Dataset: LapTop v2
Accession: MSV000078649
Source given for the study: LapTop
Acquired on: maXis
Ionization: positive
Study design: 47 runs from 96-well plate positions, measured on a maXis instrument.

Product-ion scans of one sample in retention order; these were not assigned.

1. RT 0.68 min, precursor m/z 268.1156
# Ion m/z	height
94.0360	60
97.0233	89
109.0550	79
114.0068	79
116.9085	72
117.0676	101
119.0351	306
132.1695	58
136.0620	999
137.0653	89
138.0005	57
139.9556	79
141.0683	46
148.0614	84
150.9988	69
161.9927	74
163.0448	96
170.9152	53
174.1016	62
177.0343	60
181.0548	86
189.1355	55
192.0924	89
211.1496	84
243.0329	53
249.1444	58

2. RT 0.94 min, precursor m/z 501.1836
# Ion m/z	height
157.0499	425
173.0116	378
185.0851	323
196.0621	354
223.0888	409
227.0896	338
233.8670	378
238.0426	307
256.2594	370
260.1007	401
261.1153	330
261.1434	338
274.1228	378
287.0396	684
297.1332	354
300.9915	323
301.1428	448
307.0976	354
323.0832	346
328.1644	385
335.1501	346
340.0829	315
341.0807	999
341.1362	401
342.0808	409
345.1329	323
355.0448	362
367.0739	409

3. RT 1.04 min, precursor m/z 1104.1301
# Ion m/z	height
105.0369	159
134.8531	128
140.8250	190
181.0849	391
182.0851	149
183.0590	152
183.0985	999
184.1068	138
185.0851	156
279.1003	176
295.1482	138
325.1239	166
371.1138	138
444.1355	190
666.0612	176
780.9678	180
783.3147	183
806.0685	121
807.0964	121
808.0345	152
810.6538	145
845.5421	162
875.2487	138
880.4867	142
943.9730	422
944.9667	131
945.0441	135
945.4966	128

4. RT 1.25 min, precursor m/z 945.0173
# Ion m/z	height
207.0661	711
217.0766	762
225.1429	863
233.0800	999
238.9854	609
267.1645	643
279.0836	813
294.1002	694
295.0969	728
441.0521	762
471.1028	914
478.9083	711
495.0657	897
502.9640	694
573.9272	626
625.5218	660
691.9952	779
708.0316	542
715.1505	643
773.1348	694
798.1777	795
800.5673	660
816.9220	575
829.8580	694
833.2527	609
876.1017	559
899.1719	694
930.8050	660

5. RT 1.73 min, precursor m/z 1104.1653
# Ion m/z	height
93.9547	97
117.1513	93
119.9312	86
136.8997	97
148.8096	105
165.0891	124
181.0784	276
182.2040	107
183.0993	999
184.1102	238
223.0926	95
299.1549	102
342.1648	133
413.1504	109
467.1481	86
501.1765	86
560.7260	83
575.8766	83
603.0959	86
611.1611	88
656.9612	114
673.3419	105
681.8674	86
683.1559	90
838.2070	119
920.9407	100
943.9812	90
977.9753	86

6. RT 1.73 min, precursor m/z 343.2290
# Ion m/z	height
69.9405	59
74.9223	83
105.0334	138
111.0428	59
116.0561	50
121.9366	53
123.0657	69
129.9201	60
146.9765	61
154.9063	61
156.0867	51
163.0800	72
165.0233	80
165.0875	80
176.0377	70
181.0463	78
181.0818	98
183.0985	999
184.1054	171
185.0740	56
199.0637	68
201.0325	50
204.8797	64
207.1001	57
219.0260	69
267.2064	67
329.1913	65
341.1503	60

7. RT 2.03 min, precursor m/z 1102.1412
# Ion m/z	height
143.1018	99
175.0314	102
177.8180	129
181.0828	905
183.0997	999
184.1011	172
185.1202	117
209.0682	129
240.0440	158
255.0859	131
293.0439	137
298.9626	117
299.1449	102
355.1158	149
416.9631	111
501.1666	216
532.9161	93
535.9042	99
621.9705	111
724.8937	129
738.5082	137
744.1609	152
772.1174	117
827.0015	123
839.9475	120
854.9583	96
880.1320	114
944.9456	105

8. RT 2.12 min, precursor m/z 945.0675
# Ion m/z	height
183.0992	999
292.1322	385
299.1242	421
426.9832	421
461.8341	482
464.0505	602
478.0250	457
542.9521	397
555.0384	530
577.4482	445
580.1368	397
598.5098	397
632.9139	530
639.6456	457
669.5551	578
677.1664	397
681.5150	626
692.5861	542
709.6354	409
710.2183	409
765.2091	614
780.0691	421
803.5009	445
812.0295	469
851.2119	421
880.2558	505
901.9941	505
931.2899	445

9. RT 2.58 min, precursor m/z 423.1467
# Ion m/z	height
94.0125	136
100.9621	154
109.0277	138
111.0464	205
119.0456	207
123.0444	999
124.0500	215
139.0397	930
147.0426	671
148.0468	164
161.0586	318
165.0569	402
179.0679	274
184.8440	146
206.0910	159
207.0616	292
217.1201	138
223.0957	330
225.1053	151
232.1817	138
233.0522	138
239.0926	169
249.0765	138
260.0482	164
288.1282	154
289.2871	143
291.0865	423
307.0865	151

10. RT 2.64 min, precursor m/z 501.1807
# Ion m/z	height
73.9101	432
102.9520	449
105.0733	508
123.0448	440
127.0383	694
137.0591	550
139.0378	999
165.0955	457
185.0831	838
197.0486	457
205.0874	449
217.0469	440
219.1025	491
227.1120	483
242.1093	440
251.1258	618
255.1189	660
259.0679	483
266.8618	457
267.1192	500
269.1397	567
271.1475	449
281.0833	432
283.1499	669
297.1342	643
311.1106	449
317.0865	796
471.1073	652

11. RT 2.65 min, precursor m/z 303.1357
# Ion m/z	height
69.8956	55
94.0418	129
96.8800	54
108.1243	50
118.0548	51
122.0350	562
129.0285	48
134.9314	52
137.0607	999
138.0638	261
140.9663	54
142.0759	47
144.0547	48
147.0473	54
152.0645	101
153.0686	150
154.0742	69
163.0615	54
169.0633	75
179.0636	52
181.0637	71
182.0762	56
183.0795	51
186.0871	49
209.0591	65
213.0819	85
219.9717	52
241.0880	92

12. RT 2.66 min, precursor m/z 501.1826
# Ion m/z	height
95.0605	247
110.9799	275
121.1451	266
123.0422	252
137.0589	673
139.0392	999
161.0626	270
163.0774	252
184.0700	257
191.0273	266
210.1331	257
225.0589	252
241.1365	467
263.0423	252
264.0883	247
267.1188	247
281.1348	339
283.1169	261
283.1497	889
291.0837	339
305.1506	252
314.1824	298
317.0865	371
369.1168	348
379.0272	247
387.1657	252
471.1157	289
488.7008	330

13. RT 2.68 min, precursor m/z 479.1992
# Ion m/z	height
115.0365	316
125.0610	418
151.0390	282
153.0574	578
154.0620	333
167.0719	781
170.0561	411
177.0550	482
178.0631	350
182.0565	754
185.0831	999
186.0846	238
189.0502	269
191.0727	285
194.0593	649
195.1009	279
204.0734	231
209.0798	496
221.0841	449
227.0917	279
235.1009	251
251.0971	316
251.1206	364
263.0901	265
264.0973	228
281.1077	394
288.1013	231
291.0883	360

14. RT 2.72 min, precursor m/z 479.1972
# Ion m/z	height
125.0621	370
153.0541	836
154.0603	265
159.0742	331
167.0685	535
170.0596	576
178.0616	828
182.0586	426
185.0808	818
191.0709	306
194.0608	813
195.0619	357
195.0972	321
197.0795	522
198.0841	293
209.0791	999
219.0670	257
220.0736	316
221.0796	311
223.0560	268
223.0962	354
227.0920	319
228.0921	250
235.0986	380
251.0921	479
251.1252	981
263.0910	354
300.1188	313

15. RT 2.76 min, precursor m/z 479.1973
# Ion m/z	height
125.0584	181
136.0505	191
139.0770	232
152.0464	218
153.0537	298
154.0623	310
163.0373	201
166.0618	223
167.0710	999
168.0746	172
170.0570	293
178.0620	477
179.0321	268
181.0852	254
182.0575	544
185.0803	656
186.0832	173
194.0562	811
197.0816	460
209.0803	699
210.0854	166
219.0977	190
220.0708	170
227.0897	463
251.0891	226
251.1256	267
263.0896	460
281.1000	180

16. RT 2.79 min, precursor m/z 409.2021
# Ion m/z	height
69.0667	642
91.0571	820
104.0119	559
104.0464	594
105.0794	559
124.0397	999
135.0439	749
144.0619	559
144.0857	547
147.0729	606
161.0925	606
173.0525	844
174.0689	583
175.0706	547
181.0997	594
193.1074	559
199.0636	547
210.0869	702
214.1183	678
239.0893	547
249.1495	571
260.1508	606
275.1306	583
281.0266	594
317.1444	690
319.0170	642
349.1980	594
391.1937	975

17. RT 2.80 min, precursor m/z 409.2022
# Ion m/z	height
106.0265	406
124.0424	999
127.0775	406
146.8270	431
147.0318	439
147.0410	422
151.0782	787
162.9072	560
170.0630	812
176.0719	455
179.0210	406
189.0420	406
189.1268	422
204.0862	398
209.0780	844
214.1125	755
215.0621	406
221.0616	431
223.0915	625
225.0738	439
225.1017	447
237.1409	439
240.0714	495
243.0694	463
267.0860	398
278.1686	414
375.1308	439
391.1904	414

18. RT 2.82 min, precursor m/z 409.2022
# Ion m/z	height
105.0693	730
109.0381	879
119.0893	760
124.0383	999
125.0279	909
142.0545	820
149.0377	760
166.0851	790
174.0670	805
181.0506	716
181.1238	775
187.1003	954
192.0946	716
202.0770	909
204.0720	820
215.1062	775
218.0706	805
223.0949	850
227.1281	805
234.9906	716
241.1457	999
245.1138	760
265.0490	805
327.1487	775
339.2869	820
346.1193	909
401.7427	790
407.1876	775

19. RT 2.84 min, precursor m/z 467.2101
# Ion m/z	height
106.0308	399
115.0343	180
123.0128	194
124.0396	453
137.0592	305
145.0637	183
161.0626	180
174.0513	205
175.0391	216
175.0838	183
181.0518	668
181.0836	327
191.0267	262
209.0744	420
225.0381	194
227.1341	180
241.1474	582
251.1259	657
266.1584	194
267.1177	517
267.1536	277
268.0863	255
268.1628	180
270.1660	237
279.1179	381
281.1011	291
281.1403	924
283.1504	999

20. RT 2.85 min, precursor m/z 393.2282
# Ion m/z	height
108.1201	331
118.0570	286
119.0855	258
121.0816	258
127.0373	325
131.0490	303
139.0393	325
143.0469	264
143.0874	275
149.0229	999
151.0566	264
165.0667	275
167.0739	746
171.0785	269
172.0057	264
174.0880	286
177.0523	286
177.0971	258
191.0790	280
195.0312	275
204.0493	264
214.0369	353
222.1745	320
225.0172	292
244.0812	269
273.0862	275
306.0733	309
377.1584	303

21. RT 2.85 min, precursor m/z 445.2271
# Ion m/z	height
91.0521	116
111.0446	287
117.0652	122
121.0721	111
128.0645	125
133.0649	199
145.1056	149
147.0751	174
149.0557	123
155.1038	200
157.0663	115
159.0794	231
159.1168	152
161.0910	106
171.0750	111
171.1209	199
173.1290	261
175.0744	187
175.1103	131
189.0925	113
193.0848	296
203.1082	106
217.1217	139
229.1226	141
237.1120	112
247.1319	153
265.1437	999
266.1460	216

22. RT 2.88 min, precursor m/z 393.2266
# Ion m/z	height
96.0660	655
103.0509	644
121.0340	511
123.0414	799
128.0523	611
132.0777	777
141.0514	633
147.0458	999
148.0901	555
149.0272	899
149.0617	677
171.8259	511
176.0723	544
177.1291	511
196.0896	511
205.1701	555
207.0658	666
207.1004	922
209.0774	855
211.1029	566
222.0649	722
229.1105	533
234.1373	566
263.1295	533
317.1057	566
358.1949	511
377.2137	710
391.1987	511

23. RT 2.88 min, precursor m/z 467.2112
# Ion m/z	height
111.0407	133
121.0311	120
124.0405	129
137.0519	187
139.0768	120
140.0447	187
141.9195	117
147.0609	117
151.0397	180
161.1052	147
174.0513	126
181.0529	183
185.0470	140
197.1408	117
198.0913	117
211.0922	210
241.0585	140
249.1151	149
250.0828	133
257.0479	124
257.1088	160
263.0866	120
265.1418	503
279.1177	309
281.1330	517
283.1544	999
284.1485	207
297.0936	120

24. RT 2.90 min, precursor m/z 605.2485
# Ion m/z	height
146.1124	458
150.1177	413
159.0835	458
175.0824	406
181.0491	729
187.1117	428
218.1294	421
219.0379	436
231.0984	398
234.1082	406
245.0021	413
254.1180	443
264.7870	436
267.1544	526
272.1375	556
281.1469	631
291.0896	398
305.1592	383
307.0554	473
323.1448	526
358.0859	428
365.1615	999
397.1231	406
398.1241	406
423.1865	436
443.1805	421
542.7851	443
603.2231	413

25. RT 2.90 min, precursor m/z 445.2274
# Ion m/z	height
105.0717	230
111.0435	253
116.0583	161
117.0697	217
121.0662	209
131.0860	382
133.0620	436
145.1012	224
147.0812	173
158.0727	232
159.0802	209
159.1167	280
161.0943	262
171.1163	244
172.0836	214
175.0762	433
183.1171	319
186.1018	165
189.0928	193
193.0838	467
199.1112	170
201.1273	179
211.1101	283
229.1226	262
247.1351	239
265.1422	999
266.1457	224
267.1523	199

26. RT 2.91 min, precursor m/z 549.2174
# Ion m/z	height
114.0193	257
114.0363	266
147.0851	266
161.0598	243
163.1156	252
168.8000	285
185.0417	275
189.0534	999
207.0573	285
210.0871	355
215.0682	252
219.0740	266
268.0621	257
280.0678	313
281.1316	555
283.1509	560
285.0616	322
289.1102	261
307.1122	518
308.0912	257
309.1184	257
309.1642	317
315.1266	261
316.1009	266
317.1259	257
321.9293	238
372.1867	271
387.1427	439

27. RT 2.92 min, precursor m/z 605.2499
# Ion m/z	height
60.0725	464
105.0693	473
111.0470	544
117.0372	500
122.8452	517
131.0582	473
145.8238	481
156.0320	473
161.0497	500
167.0759	588
169.0869	481
187.1138	544
190.0940	481
199.0577	508
200.0441	597
233.1283	714
249.1113	999
265.1445	669
268.1662	678
276.0750	473
281.1320	678
307.1122	500
323.1392	615
351.1784	562
416.1551	473
443.1651	544
468.1459	490
589.2051	714

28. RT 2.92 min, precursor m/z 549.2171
# Ion m/z	height
111.0826	432
124.0427	375
151.0434	390
181.0502	673
181.0918	375
187.1222	425
189.0508	999
190.0579	418
205.0107	375
206.0598	361
209.0824	375
217.0880	439
219.1103	553
267.1252	390
283.1113	588
283.1478	368
291.1167	383
293.0990	531
293.1832	375
295.1371	375
307.0715	475
307.1144	517
339.1661	390
364.7470	383
365.1423	957
366.1574	411
367.1753	418
387.1427	914

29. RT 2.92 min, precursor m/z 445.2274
# Ion m/z	height
105.0688	159
119.0834	128
130.0775	125
131.0852	168
133.0654	180
133.1017	137
143.0837	130
145.0687	131
145.1015	186
147.0824	131
156.0924	102
159.0808	265
159.1141	200
161.0955	147
172.0889	148
173.1328	236
175.0754	422
176.0762	114
187.1129	330
193.0871	464
199.1110	329
201.1304	165
211.1117	112
217.1306	119
247.1330	184
248.1382	163
265.1444	999
266.1485	128

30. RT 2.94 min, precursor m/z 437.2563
# Ion m/z	height
110.0601	229
127.0551	277
132.0412	224
137.0623	387
138.0586	255
151.0436	229
151.1280	242
153.0565	238
177.0550	251
192.0782	233
209.0763	392
211.0974	229
214.1068	229
223.9893	268
235.1365	238
250.1205	238
251.0849	321
251.1326	999
252.1297	369
253.1109	277
253.1398	260
261.1013	321
265.1047	352
281.0801	242
287.1031	308
293.1210	260
318.2789	229
363.0816	229

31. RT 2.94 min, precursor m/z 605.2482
# Ion m/z	height
138.0796	461
155.1217	487
196.0618	649
206.0569	709
211.0191	444
215.0244	504
227.0413	444
231.0560	487
247.1230	461
250.1103	743
260.0740	461
264.1693	461
265.1376	461
266.1445	700
267.1552	999
283.1443	504
291.1153	478
293.0913	478
303.0958	598
321.1335	743
326.0833	829
346.1787	453
365.1307	504
370.2058	470
447.0732	444
454.6992	453
590.2131	956
603.1840	589

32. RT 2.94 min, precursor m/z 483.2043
# Ion m/z	height
107.0826	191
110.0851	159
131.0764	156
153.0157	182
164.0770	159
170.0501	153
191.0433	156
207.0310	151
210.9527	153
212.0806	153
213.0548	188
223.0907	211
225.1127	243
225.1227	240
266.0959	226
267.1967	174
271.0866	255
281.1324	232
282.1464	226
283.0840	165
283.1515	388
285.1108	171
295.1155	159
295.1475	301
297.1213	203
346.0899	177
420.0871	180
481.2582	999

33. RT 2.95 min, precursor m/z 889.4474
# Ion m/z	height
111.0430	54
147.0753	51
149.0572	64
159.0822	60
175.0720	64
181.0490	76
183.1139	67
187.1082	82
187.1276	53
189.0848	60
193.0860	103
201.7747	46
211.1087	74
217.1227	44
229.1255	58
243.0137	48
247.1326	136
248.1400	48
249.1118	82
265.1430	999
266.1474	155
325.0982	43
325.1269	62
441.2405	44
447.1551	44
467.1773	70
549.1821	73
605.2259	125

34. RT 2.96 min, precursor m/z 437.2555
# Ion m/z	height
137.0612	856
139.0393	999
145.0303	360
148.0490	353
151.0743	353
152.0437	421
152.0952	415
165.0898	462
172.8336	442
175.0751	340
177.0656	340
179.0469	489
183.0663	381
187.0767	326
191.1093	347
199.0329	360
201.0128	333
211.0814	415
228.1243	442
236.1317	387
251.0397	367
256.0935	333
265.1360	503
266.0829	347
267.1499	700
382.4109	353
426.9131	428
435.1725	353

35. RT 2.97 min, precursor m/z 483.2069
# Ion m/z	height
106.9201	167
117.0652	150
124.0493	145
137.0596	418
138.0656	254
154.0623	177
164.0337	167
166.0647	150
191.0708	240
205.0790	229
215.1347	270
216.9855	150
225.1087	352
238.2725	183
239.1942	164
244.0223	210
249.1181	235
251.1263	153
265.0900	292
267.1530	207
281.1337	235
283.1520	571
285.1389	158
297.1096	199
297.1759	180
323.1608	153
481.0164	150
481.2596	999

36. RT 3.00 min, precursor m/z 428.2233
# Ion m/z	height
106.9900	131
110.0685	122
115.0550	120
124.9993	250
139.0347	124
140.1436	120
148.0877	115
154.0858	135
154.1203	124
158.0736	213
167.0814	124
169.0602	137
181.0851	219
184.0736	999
185.0737	179
189.0941	129
201.0878	168
225.1098	157
228.1213	117
231.0652	124
245.1398	120
247.0793	129
254.1117	142
258.1088	153
265.1010	131
267.1526	135
291.1167	124
351.1220	131

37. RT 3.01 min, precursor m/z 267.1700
# Ion m/z	height
103.0554	226
105.0695	207
115.0559	999
116.0595	437
117.0703	230
127.0541	237
128.0618	824
129.0660	295
131.0871	276
141.0691	898
144.0551	314
145.0646	205
146.0688	269
157.0632	293
159.0815	177
160.0522	192
170.0778	190
171.0429	233
172.0526	196
173.0580	202
187.0714	282
189.0484	174
203.0712	196
204.0769	372
231.1002	228
249.1124	487
249.1685	181
265.1370	207

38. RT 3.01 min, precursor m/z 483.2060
# Ion m/z	height
122.0332	48
137.0594	152
138.0586	46
161.0589	50
181.0516	63
191.0724	50
194.0729	63
195.1107	49
222.0695	58
223.0906	45
239.1271	54
250.0688	52
253.0789	44
265.0836	77
267.1031	42
267.1567	76
275.0733	47
277.0804	45
283.1503	62
297.1127	89
298.1241	47
481.2605	999

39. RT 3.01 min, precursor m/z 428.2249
# Ion m/z	height
104.1070	176
113.8983	101
125.0015	348
131.0809	149
137.9371	98
144.0534	100
157.0671	96
160.1173	105
161.0982	105
163.1105	112
166.0587	212
172.0267	107
173.0555	98
184.0736	999
186.0682	107
189.0986	107
193.0827	100
207.0744	100
211.1029	116
218.0942	139
227.0114	162
233.1219	144
251.1249	135
267.1522	176
268.1653	151
364.1966	98
393.2191	112
426.1990	140

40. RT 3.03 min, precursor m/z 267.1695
# Ion m/z	height
105.0398	183
115.0531	999
116.0618	630
117.0675	239
119.0835	297
128.0616	753
129.0701	814
131.0475	292
141.0691	524
142.0791	220
144.0560	387
145.0622	399
157.0640	336
158.0693	273
159.0815	220
160.0533	343
160.0817	211
161.0605	257
171.0455	262
171.0838	181
175.0779	204
187.0748	234
189.0572	290
192.0810	190
203.0681	348
204.0755	496
216.0761	195
249.1118	297

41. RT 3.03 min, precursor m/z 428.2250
# Ion m/z	height
104.1096	148
105.8883	67
107.0847	97
115.0521	69
119.0468	64
125.0008	181
131.1265	64
135.0909	70
154.1237	125
158.0556	71
158.0785	66
166.0617	124
171.1009	118
184.0732	999
185.0728	67
189.0996	98
201.0920	93
211.0970	64
219.0997	89
246.1331	78
246.1892	67
249.1110	71
261.1495	72
266.1608	67
267.1606	94
336.1334	66
374.1920	72
410.1902	116

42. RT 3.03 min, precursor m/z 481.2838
# Ion m/z	height
109.0643	150
122.0348	237
132.0869	163
137.0577	999
149.9496	163
166.0801	150
167.0855	192
172.9487	147
180.9955	150
182.0767	150
193.0698	184
197.0542	155
221.0557	260
222.0620	192
235.0807	158
237.0988	216
241.1466	179
265.1426	205
267.1598	302
268.1608	216
271.0737	150
273.1061	213
277.0860	197
281.1358	234
282.0846	184
285.1140	189
297.1093	344
325.1736	171

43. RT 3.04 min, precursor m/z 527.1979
# Ion m/z	height
91.0231	92
125.0191	83
141.0727	154
143.0827	88
151.0380	142
153.0528	126
167.0717	126
180.0897	82
181.0514	275
188.0973	82
198.7945	82
211.1008	106
229.0666	96
253.1457	128
265.0990	89
266.1400	82
267.1220	108
267.1541	493
268.1583	96
271.1060	148
281.1370	467
283.1505	453
284.1523	96
293.1407	89
317.0854	223
323.1551	82
365.1336	93
525.2827	999

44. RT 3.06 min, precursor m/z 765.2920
# Ion m/z	height
137.1000	226
158.0781	233
167.0786	337
175.1313	244
181.0551	222
181.1374	189
183.1179	192
185.0443	200
249.1141	429
250.1148	289
270.1924	214
279.0635	292
289.0724	192
301.9821	211
310.1000	222
330.0869	207
365.0890	211
440.1328	318
441.1708	226
475.1336	214
539.1867	252
593.1882	444
602.1802	222
603.2031	999
604.2046	266
638.1475	222
640.1937	203
762.5762	222

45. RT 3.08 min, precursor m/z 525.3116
# Ion m/z	height
129.0749	312
153.0568	260
159.0762	251
167.0673	286
174.0670	216
181.0483	999
182.0549	228
189.0876	245
213.0809	274
219.1018	698
225.1083	265
237.1065	199
249.1087	572
265.0994	228
265.1398	444
266.1445	225
267.1587	384
279.1219	606
281.1386	693
282.1363	248
283.1518	381
284.1512	231
291.1312	427
292.1242	245
295.1531	240
353.1439	216
355.1797	294
364.1250	237

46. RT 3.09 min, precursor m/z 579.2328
# Ion m/z	height
103.0509	89
159.0782	91
167.0703	999
168.0740	118
173.0585	119
174.0667	82
181.0511	269
187.0728	104
205.0867	163
219.1003	91
229.0182	115
233.0809	91
247.0274	113
249.1124	380
251.1185	85
267.1561	106
281.1300	98
281.1426	90
287.0622	90
295.1263	83
297.1052	94
307.1464	82
308.1505	98
320.1040	130
339.1783	84
387.1427	353
388.1353	94
417.1512	263

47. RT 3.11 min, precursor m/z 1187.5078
# Ion m/z	height
249.1186	45
397.1249	42
587.2085	47
605.2179	999
606.2244	314
607.2263	101

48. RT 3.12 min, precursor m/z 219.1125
# Ion m/z	height
103.0518	180
115.0532	664
116.0629	186
117.0697	212
127.0527	109
128.0615	999
129.0678	224
131.0501	143
132.0545	135
141.0717	192
145.0644	311
146.0703	133
150.0422	107
155.0605	107
156.0594	115
157.0623	228
158.0728	244
159.0438	264
159.0773	165
168.0542	117
171.0454	117
171.0836	165
173.0584	365
174.0672	579
176.0431	115
185.9815	113
186.0641	369
189.0924	204

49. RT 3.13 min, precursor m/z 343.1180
# Ion m/z	height
97.0279	128
110.0364	152
111.0470	115
119.0900	96
123.0834	103
125.0590	96
130.0789	99
137.0231	115
138.0298	193
140.0452	191
143.0827	90
155.0723	106
168.0583	149
170.0269	103
174.1039	92
179.0691	110
181.0503	999
182.0585	225
183.0448	96
183.0847	163
190.9912	92
211.0750	292
217.0647	110
223.1034	97
224.1234	105
252.8864	96
307.9970	94
341.1917	161

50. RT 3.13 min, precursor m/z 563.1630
# Ion m/z	height
136.1145	315
154.0636	327
181.0479	602
183.0614	315
195.0408	351
199.0702	362
200.0554	333
213.0395	707
220.0648	678
221.0775	345
223.1450	351
231.0539	327
232.1305	345
263.1305	678
291.1207	386
303.0855	438
307.1548	391
309.1564	573
319.0920	339
321.1361	497
321.1671	362
323.1488	999
324.1418	397
335.1569	614
356.0906	438
365.0869	584
450.2156	333
561.2385	380

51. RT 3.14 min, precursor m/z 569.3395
# Ion m/z	height
137.0610	364
138.0282	303
151.0743	287
152.0535	226
171.0162	239
181.0491	999
193.0893	352
205.0513	299
211.0901	231
219.1027	295
237.0860	226
263.0747	259
267.1559	651
281.0301	231
281.1385	271
283.1537	384
291.1167	243
296.0025	239
297.0998	231
297.1753	356
317.1305	271
323.1441	874
324.2276	251
325.1603	465
325.1990	421
337.1054	356
353.1946	279
567.2727	328
